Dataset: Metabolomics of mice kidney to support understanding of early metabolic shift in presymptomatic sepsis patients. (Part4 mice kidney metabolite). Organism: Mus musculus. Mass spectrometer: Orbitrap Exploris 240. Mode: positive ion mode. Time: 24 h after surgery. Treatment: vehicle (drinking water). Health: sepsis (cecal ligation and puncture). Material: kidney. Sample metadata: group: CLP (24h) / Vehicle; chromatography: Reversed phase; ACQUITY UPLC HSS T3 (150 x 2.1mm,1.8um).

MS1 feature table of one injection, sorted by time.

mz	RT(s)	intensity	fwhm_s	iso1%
139.015	81	5.9e5	3	-
634.997	81	5.2e5	2	-
235.093	81	4.8e5	3	-
169.026	81	4.0e5	3	-
199.087	81	3.9e5	3	-
262.140	81	1.5e6	3	-
290.100	81	1.3e6	3	-
319.198	81	4.7e5	3	-
319.161	82	1.2e6	3	-
264.108	82	9.1e5	3	-
170.092	82	5.0e5	3	-
144.102	82	4.8e5	3	-
303.178	82	3.7e5	3	-
291.130	83	1.2e6	3	-
276.167	83	9.3e5	3	-
290.146	83	5.1e5	3	-
204.098	83	4.0e5	3	-
222.134	83	3.5e5	7	-
69.137	83	1.4e6	3	-
288.248	83	6.5e5	3	-
275.135	83	5.7e5	3	-
114.055	83	5.3e5	4	-
89.964	83	4.9e5	16	-
73.969	83	3.6e5	33	-
279.191	84	1.1e6	3	-
203.086	84	1.0e6	4	-
172.166	84	8.1e5	3	-
191.102	84	7.8e5	4	-
111.148	84	4.3e5	4	-
85.028	85	1.4e6	4	-
163.110	85	1.4e6	3	-
117.959	85	1.3e6	25	-
69.045	85	5.2e5	6	-
263.087	85	4.5e5	3	-
245.077	85	3.8e5	3	-
189.134	85	3.3e5	3	-
188.176	85	7.2e5	3	-
248.124	85	7.2e5	3	-
307.161	85	5.6e5	3	-
173.042	86	2.2e6	3	-
235.092	86	7.0e5	3	-
294.118	86	4.7e5	3	-
234.097	86	4.3e5	7	-
304.162	87	1.1e6	3	12
76.076	87	7.5e5	3	-
114.091	87	6.0e5	3	-
233.150	87	4.9e5	3	-
337.161	88	1.9e6	3	14
244.079	88	9.7e5	5	7
161.092	88	9.1e5	3	-
222.097	88	6.8e5	5	9
186.076	88	6.7e5	5	6
221.113	88	5.9e5	3	-
445.137	88	4.9e5	2	-
205.082	88	4.8e5	3	-
260.053	88	4.1e5	4	-
215.995	89	1.8e6	3	6
684.163	89	1.6e6	3	36
285.053	89	1.4e6	3	10
204.087	89	1.2e6	5	9
399.108	89	1.2e6	3	-
138.053	89	1.1e6	3	-
231.134	89	8.9e5	3	-
422.099	89	6.6e5	3	-
384.144	89	5.8e5	3	-
398.121	89	5.3e5	3	-
137.071	89	1.4e6	3	-
173.042	91	2.3e6	3	-
168.087	91	1.5e6	3	-
150.076	91	8.4e5	3	-
294.119	91	5.0e5	4	17
69.045	92	4.5e5	8	-
341.138	92	4.5e5	2	19
273.119	92	3.6e5	3	-
192.123	93	1.0e6	3	-
219.098	93	2.0e6	2	-
204.123	93	1.5e6	3	6
133.074	93	1.5e6	4	6
186.112	93	1.4e6	3	-
263.087	93	1.1e6	2	-
218.150	93	1.1e6	2	-
252.163	93	9.8e5	2	-
134.027	93	8.0e5	2	-
296.134	93	7.7e5	5	-
259.140	93	7.0e5	2	-
347.229	93	5.9e5	2	-
305.146	93	4.8e5	4	-
218.113	93	4.7e5	3	-
248.160	93	4.6e5	2	-
147.076	93	4.5e5	3	-
308.134	93	4.4e5	2	-
190.119	93	4.2e5	2	-
162.956	93	4.1e5	5	-
232.118	93	3.9e5	3	-
203.103	93	3.8e5	2	-
201.632	93	3.4e5	3	-
405.198	93	3.4e5	2	-
303.177	93	3.3e5	2	-
191.103	94	1.6e6	3	-
201.087	94	1.5e6	3	-
244.166	94	1.2e6	3	-
249.108	94	1.2e6	3	-
276.119	94	5.2e5	3	-
148.060	94	4.5e5	3	-
255.145	95	9.4e5	3	10
244.129	95	3.5e5	3	-
169.097	96	2.1e6	3	7
225.123	96	1.2e6	3	11
152.071	96	9.6e5	3	12
291.155	96	6.1e5	5	-
361.165	97	5.7e5	3	17
237.090	97	3.4e5	3	-
186.106	97	1.8e6	3	8
277.103	97	1.1e6	4	11
259.092	97	9.1e5	4	10
132.102	97	3.7e5	4	-
117.959	98	1.2e6	9	-
222.112	98	9.3e5	14	14
161.092	99	2.5e6	3	7
144.065	99	1.9e6	4	6
175.108	100	8.7e5	4	8
217.118	100	8.3e5	3	9
236.113	101	6.7e5	8	9
288.228	101	4.3e5	4	14
217.068	101	4.2e5	4	-
188.115	102	4.1e5	4	16
89.964	103	4.7e5	19	-
141.066	104	9.1e5	4	6
248.113	104	6.2e5	4	10
189.123	104	5.5e5	3	10
74.096	105	1.7e6	5	5
117.959	105	1.5e6	12	1
89.964	105	5.1e5	15	-
69.045	105	5.0e5	13	5
128.071	105	3.9e5	4	-
281.107	106	1.0e6	3	13
204.147	106	7.9e5	3	-
302.067	106	5.2e5	3	-
341.138	106	4.8e5	3	13
117.066	107	1.2e6	3	4
187.108	107	2.4e6	3	9
232.129	107	1.3e6	3	10
171.076	107	7.2e5	4	8
317.193	107	6.6e5	3	12
179.128	107	4.0e5	14	20
357.250	107	3.8e5	18	22
140.071	107	3.7e5	3	-
360.224	108	9.7e5	3	16
173.092	108	5.6e5	3	-
375.710	109	1.4e6	3	38
399.145	109	1.3e6	3	17
80.049	109	1.1e6	8	-
278.117	109	3.9e5	3	-
253.130	109	1.7e6	3	10
324.059	109	8.3e5	3	20
119.090	110	2.3e6	4	2
406.164	110	1.6e6	3	19
289.085	110	1.6e6	3	11
218.011	110	1.4e6	4	5
405.156	110	8.5e5	3	-
693.233	110	6.4e5	3	-
577.162	110	5.5e5	3	22
694.240	110	5.4e5	3	32
522.235	110	4.9e5	3	25
460.083	110	4.1e5	3	45
255.098	110	3.9e5	3	16
123.055	110	3.8e5	10	-
335.090	110	3.7e5	3	13
810.312	110	3.7e5	3	-
160.133	111	9.2e5	3	10
278.153	111	2.3e6	3	11
177.087	111	1.3e6	3	-
181.120	112	7.4e5	3	18
287.117	112	4.6e5	3	-
80.049	113	1.7e6	5	6
104.107	113	1.0e6	16	-
144.048	113	9.2e5	3	-
289.187	113	8.7e5	3	-
347.204	113	5.2e5	3	-
104.071	113	4.6e5	3	-
358.113	113	4.2e5	4	19
222.112	114	1.0e6	6	-
245.113	114	7.1e5	3	10
256.275	114	6.4e5	3	-
207.098	114	6.0e5	3	-
374.215	114	5.1e5	3	-
255.145	114	3.9e5	3	-
134.081	115	1.1e6	3	-
118.123	115	5.2e5	4	-
340.656	115	4.2e5	3	32
174.087	115	4.0e5	3	-
80.049	116	1.4e6	6	-
117.959	116	1.2e6	3	-
130.050	116	2.4e6	3	5
84.044	116	1.1e6	4	4
145.050	116	5.8e5	6	7
289.187	117	1.1e6	3	12
173.092	117	8.8e5	4	7
246.181	118	1.8e6	3	13
375.199	118	3.6e5	3	-
